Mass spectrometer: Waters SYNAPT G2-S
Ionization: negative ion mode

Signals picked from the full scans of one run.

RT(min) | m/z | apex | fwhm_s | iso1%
3.05 | 370.043 | 9.0e2 | 4 | -
3.05 | 444.047 | 7.9e2 | 5 | -
3.05 | 276.062 | 6.3e2 | 6 | -
3.05 | 490.053 | 6.2e2 | 7 | -
3.05 | 438.031 | 6.1e2 | 4 | -
3.05 | 506.017 | 5.1e2 | 4 | -
3.05 | 512.035 | 4.7e2 | 4 | -
3.05 | 330.915 | 3.6e2 | 15 | -
3.05 | 558.039 | 3.5e2 | 5 | -
3.05 | 278.059 | 3.4e2 | 5 | -
3.07 | 240.086 | 1.7e3 | 5 | -
3.07 | 608.047 | 5.0e2 | 4 | -
3.08 | 472.069 | 1.3e3 | 6 | -
3.08 | 450.088 | 1.3e3 | 4 | -
3.08 | 540.056 | 1.1e3 | 4 | -
3.08 | 256.910 | 3.9e2 | 29 | -
3.10 | 303.847 | 5.0e2 | 16 | -
3.10 | 178.933 | 4.1e2 | 67 | -
3.10 | 211.908 | 3.9e2 | 28 | -
3.12 | 432.174 | 1.2e3 | 7 | -
3.12 | 254.927 | 3.9e2 | 21 | -
3.12 | 428.900 | 3.6e2 | 18 | -
3.12 | 426.923 | 3.4e2 | 14 | -
3.15 | 172.992 | 1.2e3 | 10 | -
3.16 | 588.897 | 8.8e2 | 43 | -
3.16 | 396.127 | 7.6e2 | 6 | -
3.16 | 456.899 | 5.4e2 | 21 | -
3.16 | 656.882 | 4.8e2 | 7 | -
3.16 | 421.812 | 4.3e2 | 42 | -
3.16 | 650.867 | 4.1e2 | 19 | -
3.18 | 514.893 | 8.9e2 | 48 | -
3.20 | 444.865 | 5.3e2 | 9 | -
3.20 | 242.048 | 4.3e2 | 10 | -
3.21 | 602.830 | 3.9e2 | 17 | -
3.21 | 507.808 | 3.5e2 | 56 | -
3.23 | 185.044 | 6.5e2 | 3 | -
3.23 | 117.056 | 6.2e2 | 5 | -
3.23 | 323.221 | 3.4e2 | 19 | -
3.25 | 245.096 | 3.3e2 | 5 | -
3.27 | 529.789 | 4.6e2 | 10 | -
3.27 | 475.980 | 4.3e2 | 4 | -
3.27 | 592.873 | 4.1e2 | 13 | -
3.27 | 232.925 | 4.0e2 | 12 | -
3.27 | 171.013 | 3.9e2 | 7 | -
3.28 | 272.021 | 9.7e2 | 6 | -
3.28 | 340.868 | 4.4e2 | 30 | -
3.30 | 290.187 | 2.1e3 | 9 | 16
3.30 | 226.878 | 4.4e2 | 25 | -
3.30 | 134.047 | 3.7e2 | 6 | -
3.33 | 295.140 | 1.2e3 | 4 | -
3.33 | 174.041 | 4.4e2 | 5 | -
3.33 | 227.884 | 3.3e2 | 7 | -
3.35 | 290.886 | 3.4e2 | 27 | -
3.38 | 243.880 | 2.4e3 | 203 | -
3.38 | 167.033 | 6.7e2 | 8 | -
3.38 | 128.018 | 6.0e2 | 8 | -
3.38 | 235.020 | 5.0e2 | 4 | -
3.38 | 303.006 | 3.8e2 | 5 | -
3.38 | 297.902 | 3.7e2 | 4 | -
3.45 | 181.051 | 5.8e2 | 5 | -
3.45 | 746.976 | 3.9e2 | 23 | -
3.48 | 355.023 | 4.1e2 | 18 | -
3.53 | 228.893 | 3.3e2 | 19 | -
3.55 | 401.167 | 6.6e2 | 5 | -
3.56 | 321.859 | 7.2e2 | 20 | -
3.63 | 263.039 | 5.7e2 | 13 | -
3.65 | 475.032 | 3.0e3 | 7 | 13
3.65 | 407.044 | 2.8e3 | 6 | 14
3.65 | 361.039 | 2.5e3 | 7 | 19
3.65 | 116.051 | 2.4e3 | 5 | -
3.65 | 339.057 | 2.4e3 | 7 | 22
3.65 | 287.035 | 2.3e3 | 6 | 16
3.65 | 159.093 | 1.8e3 | 5 | -
3.65 | 543.019 | 1.8e3 | 10 | 21
3.65 | 333.041 | 1.8e3 | 8 | 15
3.65 | 261.041 | 1.7e3 | 7 | -
3.65 | 451.136 | 1.6e3 | 5 | -
3.65 | 565.128 | 1.6e3 | 5 | -
3.65 | 497.141 | 1.5e3 | 5 | -
3.65 | 429.026 | 1.3e3 | 9 | 25
3.65 | 401.027 | 1.1e3 | 8 | 29
3.65 | 678.993 | 1.1e3 | 6 | 20
3.65 | 537.001 | 1.0e3 | 8 | -
3.65 | 611.006 | 1.0e3 | 20 | 29
3.65 | 604.989 | 8.2e2 | 6 | -
3.65 | 130.066 | 7.6e2 | 5 | -
3.65 | 315.096 | 6.6e2 | 6 | -
3.65 | 423.009 | 6.5e2 | 5 | -
3.65 | 281.245 | 5.5e2 | 9 | -
3.65 | 672.977 | 4.4e2 | 19 | -
3.65 | 303.008 | 3.5e2 | 7 | -
3.67 | 142.067 | 1.5e3 | 6 | -
3.67 | 212.003 | 7.8e2 | 10 | -
3.67 | 497.014 | 6.0e2 | 10 | -
3.67 | 695.086 | 4.8e2 | 7 | -
3.69 | 374.157 | 6.6e2 | 6 | -
3.71 | 410.156 | 1.4e3 | 7 | -
3.71 | 176.036 | 1.3e3 | 7 | -
3.71 | 174.020 | 7.8e2 | 8 | -
3.71 | 146.025 | 7.7e2 | 10 | -
3.71 | 238.934 | 3.8e2 | 16 | -
3.71 | 434.915 | 3.7e2 | 14 | -
3.71 | 421.811 | 3.3e2 | 43 | -
3.73 | 175.027 | 4.3e2 | 12 | -
3.73 | 407.849 | 4.2e2 | 56 | -
3.75 | 237.980 | 2.8e3 | 4 | 11
3.75 | 169.992 | 2.1e3 | 4 | -
3.75 | 126.002 | 1.7e3 | 5 | -
3.75 | 373.953 | 1.2e3 | 5 | -
3.75 | 441.941 | 9.5e2 | 4 | -
3.75 | 415.183 | 8.9e2 | 6 | -
3.75 | 193.990 | 8.8e2 | 4 | -
3.75 | 428.100 | 5.3e2 | 4 | -
3.75 | 367.935 | 3.8e2 | 4 | -
3.75 | 305.965 | 3.3e2 | 5 | -
3.78 | 289.885 | 1.3e3 | 206 | -
3.80 | 162.056 | 3.7e2 | 6 | -
3.81 | 160.041 | 3.4e3 | 7 | 11
3.81 | 279.233 | 6.6e2 | 6 | -
3.81 | 250.010 | 5.0e2 | 6 | -
3.81 | 159.033 | 4.8e2 | 11 | -
3.81 | 322.903 | 4.1e2 | 24 | -
3.81 | 220.027 | 4.0e2 | 5 | -
3.81 | 254.926 | 4.0e2 | 17 | -
3.83 | 147.033 | 1.3e3 | 6 | -
3.85 | 128.036 | 2.8e3 | 8 | -
3.85 | 417.086 | 2.5e3 | 8 | -
3.85 | 241.119 | 2.5e3 | 6 | -
3.85 | 485.073 | 1.4e3 | 5 | 19
3.85 | 553.059 | 9.8e2 | 5 | -
3.85 | 343.082 | 9.4e2 | 8 | -
3.85 | 621.048 | 8.0e2 | 7 | -
3.85 | 425.069 | 7.1e2 | 5 | -
3.85 | 411.069 | 6.8e2 | 8 | -
3.85 | 582.878 | 6.6e2 | 16 | -
3.85 | 689.036 | 6.4e2 | 6 | -
3.85 | 130.088 | 5.4e2 | 8 | -
3.85 | 585.213 | 5.2e2 | 4 | -
3.85 | 435.853 | 5.1e2 | 9 | -
3.85 | 339.071 | 5.0e2 | 5 | -
3.85 | 303.846 | 4.6e2 | 37 | -
3.85 | 615.030 | 3.6e2 | 5 | -
3.85 | 650.866 | 3.5e2 | 15 | -
3.88 | 244.887 | 5.1e2 | 16 | -
3.88 | 479.057 | 4.8e2 | 6 | -
3.88 | 430.839 | 3.8e2 | 18 | -
3.89 | 320.075 | 8.1e2 | 5 | -
3.89 | 342.057 | 5.9e2 | 6 | -
3.89 | 437.213 | 3.9e2 | 6 | -
3.91 | 415.231 | 3.1e3 | 5 | 14
3.91 | 288.052 | 1.6e3 | 6 | -
3.91 | 279.082 | 9.7e2 | 6 | -
3.91 | 407.201 | 8.7e2 | 4 | -
3.91 | 505.200 | 5.4e2 | 4 | -
3.91 | 385.219 | 4.6e2 | 4 | -
3.91 | 497.820 | 3.3e2 | 12 | -
3.91 | 475.188 | 3.3e2 | 6 | -
3.93 | 573.185 | 4.2e2 | 5 | -
3.93 | 290.887 | 3.5e2 | 8 | -
3.93 | 557.788 | 3.5e2 | 22 | -
3.95 | 234.870 | 3.9e2 | 6 | -
3.95 | 718.853 | 3.4e2 | 15 | -
3.95 | 261.891 | 3.3e2 | 39 | -
3.96 | 154.948 | 7.2e2 | 91 | -
3.96 | 240.871 | 3.9e2 | 6 | -
3.96 | 417.844 | 3.3e2 | 62 | -
3.96 | 258.914 | 3.3e2 | 10 | -
3.98 | 340.868 | 3.8e2 | 45 | -
4.00 | 272.015 | 2.4e3 | 5 | -
4.00 | 204.028 | 1.9e3 | 4 | -
4.00 | 138.056 | 1.8e3 | 4 | -
4.00 | 340.001 | 9.2e2 | 4 | -
4.00 | 407.990 | 7.8e2 | 4 | -
4.00 | 401.973 | 4.5e2 | 6 | -
4.00 | 265.997 | 4.4e2 | 6 | -
4.01 | 190.928 | 3.7e2 | 17 | -
4.03 | 326.025 | 6.6e2 | 5 | -
4.06 | 258.038 | 3.0e3 | 5 | -
4.06 | 190.051 | 1.2e3 | 4 | -
4.06 | 280.020 | 6.3e2 | 6 | -
4.06 | 348.007 | 5.9e2 | 4 | -
4.06 | 212.033 | 5.7e2 | 4 | -
4.06 | 394.013 | 5.6e2 | 4 | -
4.06 | 274.004 | 4.6e2 | 7 | -
4.06 | 410.153 | 3.5e2 | 10 | -
4.08 | 162.056 | 5.1e2 | 7 | -
4.08 | 388.171 | 5.0e2 | 7 | -
4.08 | 357.052 | 3.7e2 | 7 | -
4.08 | 370.162 | 3.3e2 | 9 | -
4.10 | 293.114 | 2.6e3 | 4 | -
4.10 | 425.068 | 1.9e3 | 4 | -
4.10 | 383.083 | 1.6e3 | 6 | -
4.10 | 275.104 | 1.1e3 | 4 | -
4.10 | 447.049 | 9.2e2 | 4 | -
4.10 | 451.069 | 8.4e2 | 4 | -
4.10 | 587.043 | 5.0e2 | 5 | -
4.10 | 519.058 | 4.6e2 | 6 | -
4.10 | 244.880 | 3.7e2 | 16 | -
4.10 | 421.808 | 3.4e2 | 22 | -
4.11 | 358.162 | 4.8e2 | 5 | -
4.11 | 322.914 | 3.5e2 | 17 | -
4.11 | 392.057 | 3.3e2 | 9 | -
4.13 | 232.924 | 4.3e2 | 25 | -
4.15 | 305.071 | 1.1e3 | 6 | -
4.15 | 341.867 | 3.7e2 | 20 | -
4.16 | 433.114 | 1.3e3 | 4 | -
4.16 | 327.052 | 5.6e2 | 4 | -
4.16 | 272.883 | 4.4e2 | 53 | -
4.16 | 175.959 | 4.1e2 | 31 | -
4.18 | 732.287 | 7.5e2 | 6 | -
4.18 | 392.053 | 7.5e2 | 8 | -
4.18 | 324.067 | 6.2e2 | 5 | -
4.18 | 368.169 | 5.1e2 | 5 | -
4.18 | 528.029 | 5.0e2 | 4 | -
4.18 | 460.043 | 5.0e2 | 6 | -
4.18 | 144.103 | 4.9e2 | 4 | -
4.18 | 246.037 | 3.3e2 | 6 | -
4.18 | 311.113 | 3.3e2 | 45 | -
4.18 | 318.052 | 3.3e2 | 10 | -
4.20 | 293.078 | 1.8e3 | 5 | -
4.20 | 178.051 | 1.1e3 | 6 | -
4.20 | 206.046 | 5.2e2 | 3 | -
4.20 | 340.031 | 3.8e2 | 4 | -
4.22 | 200.038 | 7.2e2 | 5 | -
4.22 | 268.027 | 5.7e2 | 6 | -
4.24 | 342.087 | 2.2e3 | 8 | -
4.24 | 358.162 | 5.8e2 | 4 | -
4.24 | 380.144 | 4.9e2 | 13 | -
4.24 | 107.037 | 4.0e2 | 6 | -
4.24 | 317.951 | 3.4e2 | 20 | -
4.26 | 368.888 | 3.3e2 | 31 | -
4.28 | 228.893 | 3.5e2 | 34 | -
4.28 | 240.871 | 3.3e2 | 11 | -
4.30 | 466.888 | 4.6e2 | 14 | -
4.30 | 244.888 | 4.1e2 | 18 | -
4.30 | 385.873 | 3.9e2 | 25 | -
4.30 | 225.869 | 3.3e2 | 7 | -
4.31 | 168.990 | 1.4e3 | 20 | -
4.31 | 321.857 | 8.0e2 | 149 | -
4.31 | 456.897 | 5.1e2 | 17 | -
4.31 | 444.866 | 4.4e2 | 14 | -
4.31 | 430.839 | 4.1e2 | 41 | -
4.31 | 212.022 | 3.9e2 | 7 | -
4.33 | 213.964 | 2.2e3 | 6 | -
4.33 | 368.974 | 4.7e2 | 13 | -
4.33 | 279.857 | 4.2e2 | 9 | -
4.33 | 215.960 | 3.6e2 | 5 | -
4.35 | 272.021 | 6.1e2 | 5 | -
4.35 | 489.800 | 4.4e2 | 8 | 35
4.35 | 392.885 | 4.0e2 | 23 | -
4.36 | 428.123 | 1.0e3 | 4 | -
4.36 | 322.909 | 3.9e2 | 20 | -
4.36 | 256.062 | 3.7e2 | 7 | -
4.38 | 211.018 | 3.0e3 | 11 | -
4.38 | 293.078 | 2.0e3 | 6 | 10
4.38 | 534.835 | 3.5e2 | 7 | -
4.40 | 300.987 | 6.6e2 | 10 | -
4.40 | 292.926 | 6.5e2 | 35 | -
4.40 | 233.001 | 5.5e2 | 8 | -
4.40 | 148.900 | 4.4e2 | 57 | -
4.43 | 181.048 | 1.1e3 | 6 | -
4.43 | 397.860 | 4.8e2 | 8 | -
4.43 | 374.906 | 3.6e2 | 32 | -
4.43 | 159.066 | 3.5e2 | 9 | -
4.44 | 384.935 | 2.6e3 | 163 | -
4.44 | 407.849 | 4.8e2 | 23 | -
4.44 | 329.873 | 4.6e2 | 8 | -
4.46 | 439.121 | 3.5e2 | 3 | -
4.48 | 654.845 | 4.3e2 | 27 | -
4.48 | 398.899 | 3.6e2 | 5 | -
4.50 | 102.972 | 4.3e2 | 8 | -
4.50 | 262.927 | 3.5e2 | 12 | -
4.50 | 434.921 | 3.4e2 | 8 | -
4.51 | 392.886 | 4.6e2 | 13 | -
4.51 | 271.113 | 3.5e2 | 4 | -
4.53 | 733.287 | 7.3e2 | 5 | -
4.55 | 734.293 | 5.7e2 | 5 | -
4.55 | 254.925 | 4.7e2 | 11 | -
4.55 | 330.914 | 3.9e2 | 8 | -
4.56 | 102.957 | 6.0e2 | 140 | -
4.58 | 256.062 | 1.8e3 | 6 | -
4.58 | 286.036 | 4.6e2 | 4 | -
4.58 | 246.920 | 3.4e2 | 22 | -
4.61 | 131.062 | 5.0e2 | 10 | -
4.61 | 273.127 | 4.7e2 | 10 | -
4.61 | 259.022 | 4.0e2 | 4 | -
4.61 | 327.008 | 3.4e2 | 15 | -
4.63 | 113.989 | 3.5e2 | 10 | -
4.63 | 178.052 | 3.5e2 | 12 | -
4.68 | 354.107 | 1.5e3 | 4 | -
4.68 | 366.929 | 5.7e2 | 44 | -
4.68 | 490.080 | 5.1e2 | 3 | -
4.68 | 650.866 | 5.0e2 | 19 | -
4.68 | 128.036 | 4.3e2 | 5 | -
4.68 | 317.880 | 3.9e2 | 6 | -
4.70 | 332.125 | 1.1e3 | 5 | 37
4.70 | 434.916 | 3.8e2 | 42 | -
4.70 | 199.060 | 3.4e2 | 7 | -
4.71 | 131.071 | 3.4e2 | 7 | -
4.71 | 425.033 | 3.4e2 | 4 | -
4.73 | 168.990 | 1.8e3 | 42 | -
4.73 | 239.903 | 1.0e3 | 157 | -
4.73 | 398.866 | 7.0e2 | 69 | -
4.73 | 256.062 | 6.2e2 | 9 | -
4.73 | 167.918 | 5.6e2 | 18 | -
4.73 | 375.131 | 4.5e2 | 5 | -
4.73 | 249.964 | 4.2e2 | 47 | -
4.73 | 192.067 | 3.4e2 | 11 | -
4.75 | 255.089 | 6.1e2 | 4 | -
4.75 | 272.882 | 3.6e2 | 13 | -
4.75 | 165.057 | 3.3e2 | 16 | -
4.79 | 520.909 | 1.7e3 | 153 | -
4.79 | 586.856 | 8.4e2 | 21 | -
4.79 | 306.919 | 7.0e2 | 49 | -
4.79 | 728.854 | 3.3e2 | 16 | -
4.79 | 162.893 | 3.3e2 | 16 | -
4.81 | 450.882 | 1.2e3 | 156 | -
4.81 | 241.120 | 5.7e2 | 5 | -
4.81 | 529.790 | 3.9e2 | 19 | -
4.83 | 308.916 | 3.7e2 | 37 | -
4.83 | 722.829 | 3.3e2 | 70 | -
4.84 | 353.158 | 1.5e3 | 5 | 24
4.84 | 514.892 | 1.1e3 | 131 | -
4.86 | 178.933 | 5.2e2 | 59 | -
4.86 | 576.863 | 3.7e2 | 17 | -
4.86 | 550.841 | 3.4e2 | 9 | -
4.88 | 151.924 | 4.2e2 | 32 | -
4.90 | 582.879 | 8.7e2 | 87 | -
4.90 | 160.040 | 7.1e2 | 4 | -
4.90 | 244.884 | 5.9e2 | 14 | -
4.90 | 407.847 | 4.5e2 | 11 | -
4.90 | 254.916 | 3.9e2 | 39 | -
4.90 | 326.904 | 3.7e2 | 15 | -
4.91 | 518.869 | 1.0e3 | 127 | -
4.91 | 496.179 | 5.0e2 | 6 | -
4.93 | 348.087 | 6.4e2 | 6 | -
4.95 | 436.171 | 9.5e2 | 5 | -
4.95 | 271.875 | 6.2e2 | 52 | -
4.95 | 534.841 | 4.5e2 | 26 | -
4.95 | 534.874 | 3.9e2 | 11 | -
4.98 | 588.896 | 1.3e3 | 140 | -
4.98 | 466.889 | 3.7e2 | 28 | -
4.99 | 303.846 | 5.6e2 | 44 | -
4.99 | 237.080 | 3.3e2 | 7 | -
5.01 | 366.931 | 4.7e2 | 20 | -
5.03 | 292.925 | 7.0e2 | 43 | -
5.03 | 284.932 | 3.5e2 | 17 | -
5.04 | 507.808 | 3.5e2 | 35 | -
5.06 | 592.874 | 4.7e2 | 17 | -
5.06 | 529.791 | 3.4e2 | 20 | -
5.08 | 272.881 | 4.4e2 | 38 | -
5.08 | 244.887 | 4.4e2 | 15 | -
5.08 | 384.176 | 3.8e2 | 12 | -
5.08 | 428.898 | 3.4e2 | 20 | -
5.10 | 166.910 | 7.2e2 | 54 | -
5.10 | 724.871 | 3.7e2 | 25 | -
5.11 | 195.913 | 5.9e2 | 66 | -
5.13 | 447.190 | 6.5e2 | 6 | -
5.13 | 192.067 | 4.6e2 | 6 | -
5.16 | 524.886 | 5.7e2 | 66 | -
5.16 | 460.873 | 3.3e2 | 19 | -
5.18 | 310.931 | 2.0e3 | 162 | 10
5.18 | 743.403 | 1.6e3 | 6 | 39
5.18 | 304.914 | 9.9e2 | 70 | -
5.18 | 186.113 | 6.9e2 | 6 | -
5.18 | 330.879 | 6.3e2 | 89 | -
5.18 | 475.836 | 4.1e2 | 61 | -
5.19 | 382.894 | 7.2e2 | 84 | -
5.19 | 330.914 | 4.5e2 | 58 | -
5.21 | 256.911 | 3.5e2 | 11 | -
5.23 | 240.910 | 5.7e2 | 32 | -
5.24 | 452.922 | 2.3e3 | 162 | -
5.24 | 290.047 | 1.4e3 | 6 | 13
5.24 | 265.105 | 1.0e3 | 4 | -
5.24 | 307.111 | 3.9e2 | 5 | -
5.24 | 222.060 | 3.7e2 | 6 | -
5.26 | 243.124 | 1.3e3 | 7 | -
5.26 | 151.923 | 4.4e2 | 16 | -
5.28 | 385.871 | 3.6e2 | 12 | -
5.30 | 232.926 | 3.8e2 | 11 | -
5.30 | 290.948 | 3.7e2 | 67 | -
5.31 | 131.061 | 1.1e3 | 5 | -
5.31 | 530.279 | 7.0e2 | 4 | -
5.31 | 167.918 | 4.6e2 | 23 | -
5.31 | 229.144 | 4.6e2 | 5 | -
5.34 | 586.856 | 7.6e2 | 47 | -
5.34 | 218.982 | 4.5e2 | 9 | -
5.34 | 184.097 | 3.9e2 | 8 | -
5.34 | 502.903 | 3.6e2 | 25 | -
5.34 | 660.861 | 3.5e2 | 34 | -
5.36 | 184.099 | 3.8e2 | 8 | -
5.36 | 165.056 | 3.4e2 | 20 | -
5.38 | 290.886 | 3.6e2 | 30 | -
5.41 | 338.083 | 1.5e3 | 5 | -
5.41 | 406.070 | 1.3e3 | 6 | -
5.41 | 427.205 | 1.3e3 | 3 | -
5.41 | 158.119 | 1.3e3 | 9 | -
5.41 | 474.056 | 1.1e3 | 5 | -
5.41 | 542.043 | 9.6e2 | 9 | -
5.41 | 428.051 | 8.2e2 | 5 | -
